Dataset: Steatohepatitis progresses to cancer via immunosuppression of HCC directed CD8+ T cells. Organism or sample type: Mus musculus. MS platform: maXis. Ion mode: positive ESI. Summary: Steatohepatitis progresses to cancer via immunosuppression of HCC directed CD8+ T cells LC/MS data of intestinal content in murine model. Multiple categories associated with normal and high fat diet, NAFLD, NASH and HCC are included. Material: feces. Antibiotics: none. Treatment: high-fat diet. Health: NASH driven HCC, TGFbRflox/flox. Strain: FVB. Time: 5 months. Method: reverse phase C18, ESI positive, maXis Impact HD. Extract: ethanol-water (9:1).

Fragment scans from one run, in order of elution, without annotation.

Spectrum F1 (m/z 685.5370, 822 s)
mz,intensity
97.0712,13
101.0708,102
137.0184,16
143.9941,15
223.1424,20
250.0618,14
284.8180,11
314.1663,12
328.2252,11
362.2253,11
375.2047,13
403.2942,16
407.3020,14
411.2654,13
421.2163,13
445.3664,66
551.7102,17
585.4452,20
586.3501,17
586.4353,11
611.5281,16
614.3811,12
623.2357,16
629.5428,12
631.4721,19
672.9575,17
682.3815,12
682.5070,16
683.3340,12
683.4121,16
683.5222,149
683.7292,13
685.5380,999

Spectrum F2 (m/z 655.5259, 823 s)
mz,intensity
233.1509,66
247.1632,56
346.2445,75
348.2638,152
652.3679,47
652.4896,90
653.4416,47
653.5111,985
655.5266,999

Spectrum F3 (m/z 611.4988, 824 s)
mz,intensity
106.0968,15
137.1348,10
140.0736,15
173.0861,10
223.1331,10
242.2092,12
242.8594,11
263.1320,11
263.1590,34
287.1868,10
302.2228,16
309.0013,18
310.3137,17
318.1859,10
366.3846,16
370.2202,14
470.7430,15
471.3876,37
472.3989,11
473.3932,11
479.5667,17
512.4078,12
537.8263,14
566.5565,12
578.5083,11
594.7752,14
596.4420,10
608.2988,13
608.4238,136
608.6595,36
608.7272,14
609.3383,24
609.4209,79
609.4843,216
609.6744,13
611.4979,999

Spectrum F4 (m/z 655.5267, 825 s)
mz,intensity
233.1467,41
275.1650,28
346.2503,36
348.2597,36
349.2682,28
652.4934,44
653.5093,674
655.5278,999

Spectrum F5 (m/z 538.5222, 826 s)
mz,intensity
252.2684,148
264.2678,999
265.2688,175
282.2777,205
490.4844,41
520.5109,561
521.5117,103
536.3391,40

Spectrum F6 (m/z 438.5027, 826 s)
mz,intensity
239.0856,15
252.9811,20
256.2644,13
261.3037,19
263.9450,15
288.2087,21
301.1364,21
312.3442,19
335.1155,11
382.0974,15
393.0567,32
413.3984,9
435.1769,13
436.3104,17
436.3998,12
438.5034,999

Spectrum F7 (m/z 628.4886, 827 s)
mz,intensity
90.9773,52
101.0709,41
145.0288,50
227.1040,54
231.0874,59
268.1269,55
324.2014,93
325.2039,66
341.0119,50
356.2095,41
464.5164,41
511.2822,45
560.4991,999
561.5033,346
562.5027,107
564.4551,41
573.8593,45
585.4907,43
589.4486,69
608.5800,45
625.0764,45
625.3032,43
625.3735,111
625.4745,235
625.5268,93
626.4955,138
626.5863,121

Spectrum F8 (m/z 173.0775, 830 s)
mz,intensity
130.0542,118
130.0954,69
151.9283,66
153.9375,46
173.0767,999

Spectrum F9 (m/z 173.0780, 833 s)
mz,intensity
128.1089,65
129.0704,65
133.9301,46
151.9408,52
173.0753,999

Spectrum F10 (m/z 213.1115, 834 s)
mz,intensity
95.0851,117
130.0874,187
189.0063,86
194.9427,78
195.0890,94
213.1113,999

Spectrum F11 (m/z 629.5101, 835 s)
mz,intensity
116.9964,47
122.1046,52
133.0979,42
165.0868,37
219.1207,39
236.9242,39
247.1641,36
267.1271,99
282.2674,47
295.2240,40
301.0595,44
302.2169,42
307.2632,92
321.2482,40
323.2087,40
323.2469,42
324.2043,100
325.2034,47
344.7830,40
345.2537,63
347.2520,55
356.0647,57
367.3640,39
382.9781,61
405.2617,53
531.4608,42
557.5068,45
560.5022,359
560.9230,40
561.5158,66
611.4948,68
626.4791,63
627.2888,45
627.5023,652
627.5941,44
629.5135,999

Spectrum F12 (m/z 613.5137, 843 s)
mz,intensity
223.1309,40
471.3740,32
610.4945,97
611.3850,28
611.5000,625
613.5168,999

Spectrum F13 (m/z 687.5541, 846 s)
mz,intensity
223.1247,55
447.3825,52
684.5473,97
685.4618,116
685.5389,999
687.5535,699

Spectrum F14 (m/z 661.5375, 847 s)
mz,intensity
80.9521,28
91.0527,31
101.0677,43
153.1692,38
168.0323,27
196.1418,35
197.1888,33
199.1486,31
213.1594,36
263.1620,123
319.8801,31
323.2009,38
421.3668,43
422.3694,54
451.3397,31
455.2519,27
460.4601,30
462.4041,56
495.8159,36
515.0660,34
527.4814,38
547.4457,28
561.4398,58
596.3908,30
618.8987,40
658.4559,36
658.5383,387
658.6202,37
659.5229,322
661.5345,999

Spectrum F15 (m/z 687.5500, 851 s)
mz,intensity
101.0738,64
102.0780,25
195.0620,39
232.1611,23
243.2196,23
263.1623,60
347.2803,25
417.2289,23
447.8039,29
488.4154,28
545.4240,24
587.4760,26
588.4557,25
593.4953,26
620.4960,23
631.4576,29
648.4961,23
683.5788,26
684.5713,34
685.4246,22
685.5432,530
687.5553,999

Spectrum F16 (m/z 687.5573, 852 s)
mz,intensity
90.9815,20
101.0699,30
147.1182,18
190.9007,38
216.9203,24
223.9863,21
263.1529,53
377.2723,20
378.2755,22
379.7556,18
587.4531,19
616.3993,24
684.4909,35
684.5365,42
685.4320,57
685.5364,456
685.9822,22
687.5529,999

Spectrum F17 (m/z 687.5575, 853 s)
mz,intensity
83.0723,20
101.0728,77
176.0674,26
208.8907,23
216.9259,31
219.1757,20
239.2354,20
263.1600,64
284.8006,22
286.8134,28
337.2313,22
358.2605,23
408.2607,28
448.2070,19
478.9165,20
487.4023,23
490.5390,20
545.4139,23
548.4323,22
562.5208,21
575.5207,20
579.3533,25
587.4752,20
617.5411,25
620.4285,22
624.4348,29
630.5367,20
631.5424,25
632.1302,21
633.5027,30
634.5154,20
684.4437,26
684.5491,23
685.4282,20
685.5353,369
687.5563,999

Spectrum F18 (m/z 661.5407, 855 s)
mz,intensity
90.9768,22
102.0801,35
122.1064,22
135.1134,34
158.9563,39
216.9273,29
226.9553,41
228.1010,20
263.1645,49
284.8169,25
352.2354,30
383.2670,23
453.2579,37
461.3950,48
487.4223,23
521.4388,34
527.4740,22
547.4398,43
548.6211,28
551.4883,31
561.4601,42
562.4460,25
563.4408,37
590.5373,31
592.4747,21
593.4781,25
643.9752,25
657.2521,34
657.5530,82
658.3977,47
658.4791,37
658.5405,353
659.3886,27
659.4398,58
659.5281,157
661.5424,999

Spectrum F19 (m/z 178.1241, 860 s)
mz,intensity
119.0469,101
121.0640,124
136.0889,152
137.0831,101
137.1067,87
138.1012,115
160.0353,147
178.1243,999

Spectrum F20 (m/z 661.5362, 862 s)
mz,intensity
101.0781,26
137.1323,16
155.1126,13
157.1460,17
251.7270,15
263.1604,168
264.1720,21
265.1701,13
315.1943,19
319.2076,19
354.0512,27
378.2573,13
408.3159,16
421.3729,53
421.7932,14
422.3730,36
448.9567,17
461.3928,21
517.3505,19
530.2930,19
553.5091,13
575.3933,18
587.5104,16
591.4643,25
613.5056,13
617.9648,13
625.4075,16
634.9189,14
651.9910,17
657.5695,30
658.4807,39
658.5472,232
659.4114,29
659.4932,40
659.5498,87
661.5380,999

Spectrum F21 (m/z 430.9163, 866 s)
mz,intensity
80.9484,86
87.0591,104
90.9791,377
100.0779,133
101.0686,83
127.1514,101
136.0852,68
162.0528,90
184.9008,201
191.1076,79
226.9500,999
228.9562,83
252.8756,104
270.9146,86
284.0154,79
296.9918,75
328.1602,97
361.0022,108
362.9273,162
363.0118,43
366.1470,57
429.1886,86
429.3713,108

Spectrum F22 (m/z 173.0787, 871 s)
mz,intensity
88.0976,62
89.9918,73
130.0636,119
173.0811,999

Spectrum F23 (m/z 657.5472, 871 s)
mz,intensity
263.1620,27
591.4683,27
654.5160,65
655.4313,27
655.5314,572
657.5445,999

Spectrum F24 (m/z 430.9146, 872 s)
mz,intensity
90.9595,52
90.9792,167
137.1010,44
152.0845,44
158.9648,245
165.0885,111
172.0388,72
189.0844,52
205.1197,42
226.9030,56
226.9191,54
226.9498,999
227.9518,66
294.9384,48
296.9983,58
298.0271,42
320.8558,40
362.9120,84
385.2379,60
388.8614,48
428.3299,44
429.2803,72
429.3825,113

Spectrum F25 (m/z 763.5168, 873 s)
mz,intensity
101.0722,999
102.0759,99
102.1299,53
693.5709,212
694.5699,81

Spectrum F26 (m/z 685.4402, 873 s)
mz,intensity
83.0629,23
101.0729,43
147.1211,25
158.8931,20
158.9608,21
165.0938,22
175.0345,23
194.9996,23
223.1293,45
226.9530,19
243.7303,29
243.9335,23
263.1576,26
280.0584,24
318.2430,21
335.2230,22
362.9237,24
438.7909,20
478.7565,23
487.4343,21
513.4348,23
549.8739,21
590.7732,19
614.5256,23
615.5185,32
649.0115,22
655.8458,22
663.9980,22
681.5502,35
682.5515,52
683.2545,23
683.4158,20
683.5504,135
685.4391,999

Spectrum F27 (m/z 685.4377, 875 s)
mz,intensity
212.1151,17
239.8959,12
263.1727,24
289.7616,11
313.2745,12
376.2897,17
472.3984,12
473.3011,12
473.7583,12
480.8293,13
531.0971,11
559.4362,14
569.5009,19
610.1208,21
613.5104,18
620.9350,11
623.1151,14
637.7933,11
641.5817,11
645.6262,14
647.8248,12
681.0233,17
681.5458,12
682.5522,25
683.5641,70
683.6939,11
685.4364,999

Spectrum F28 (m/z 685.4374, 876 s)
mz,intensity
81.0355,16
90.9764,14
158.9516,16
175.0418,15
177.1259,13
226.9511,25
241.1759,15
346.9907,20
362.9270,18
420.8916,35
521.0203,17
546.7266,14
587.4740,17
674.2456,25
678.2936,17
682.5479,18
682.9719,16
683.0781,19
683.4554,21
683.5547,17
683.6083,16
685.4384,999

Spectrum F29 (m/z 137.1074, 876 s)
mz,intensity
81.0716,95
84.0829,99
137.1092,999

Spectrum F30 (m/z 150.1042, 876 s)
mz,intensity
80.9513,123
82.9456,70
90.9809,115
109.0680,147
133.0724,78
150.1026,999

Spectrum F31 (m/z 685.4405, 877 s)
mz,intensity
90.9805,113
97.1029,27
124.0887,27
135.0026,33
158.9639,181
165.9285,33
200.9641,27
206.8949,30
226.9188,37
226.9519,98
268.3012,28
270.8913,28
280.9420,34
297.8677,27
320.8661,36
336.9214,36
383.1457,30
410.8637,28
420.8806,47
430.9171,33
482.7683,36
487.4248,27
546.7563,34
579.0819,31
616.4447,28
623.6119,46
648.4003,31
656.7859,47
665.4523,30
667.7904,37
679.0677,31
683.4395,34
685.4396,999

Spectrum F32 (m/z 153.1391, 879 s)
mz,intensity
110.0644,35
110.0731,44
124.0893,80
137.0929,38
153.1391,999

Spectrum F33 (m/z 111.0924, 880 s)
mz,intensity
88.0057,420
89.0050,134
97.0109,999
98.0083,249
98.1316,46
100.0143,204
101.0150,112
106.0167,388
109.0205,158
111.0939,404

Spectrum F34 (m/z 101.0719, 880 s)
mz,intensity
89.0039,163
97.0115,27
98.0090,371
101.0721,999

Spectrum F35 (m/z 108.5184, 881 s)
mz,intensity
87.0061,322
87.9277,132
96.0131,182
97.0120,223
98.0127,999
99.9471,231
100.0114,215
101.0151,371
106.0173,190
106.0825,116

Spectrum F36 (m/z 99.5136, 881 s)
mz,intensity
79.0010,205
79.9979,42
88.0059,454
89.0729,46
97.0110,999
98.0088,347

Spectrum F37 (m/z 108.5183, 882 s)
mz,intensity
78.0005,210
86.0071,207
87.0064,999
88.0067,85
89.0106,112
90.9464,53
96.0112,493
96.1220,43
97.0129,184
98.0130,851
99.0178,135
99.9477,99
105.0142,112
106.0156,470

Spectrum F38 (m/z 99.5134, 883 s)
mz,intensity
79.0017,106
87.0057,41
88.0066,428
89.0039,210
96.0124,76
97.0113,999
98.0074,275

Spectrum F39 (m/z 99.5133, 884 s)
mz,intensity
78.0008,63
78.9998,41
87.0065,364
88.0053,454
89.0036,46
96.0101,550
97.0109,999
98.0081,257

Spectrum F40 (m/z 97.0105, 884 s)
mz,intensity
78.0005,164
86.0082,272
87.0073,999
88.8749,69
94.0139,121
95.0117,195
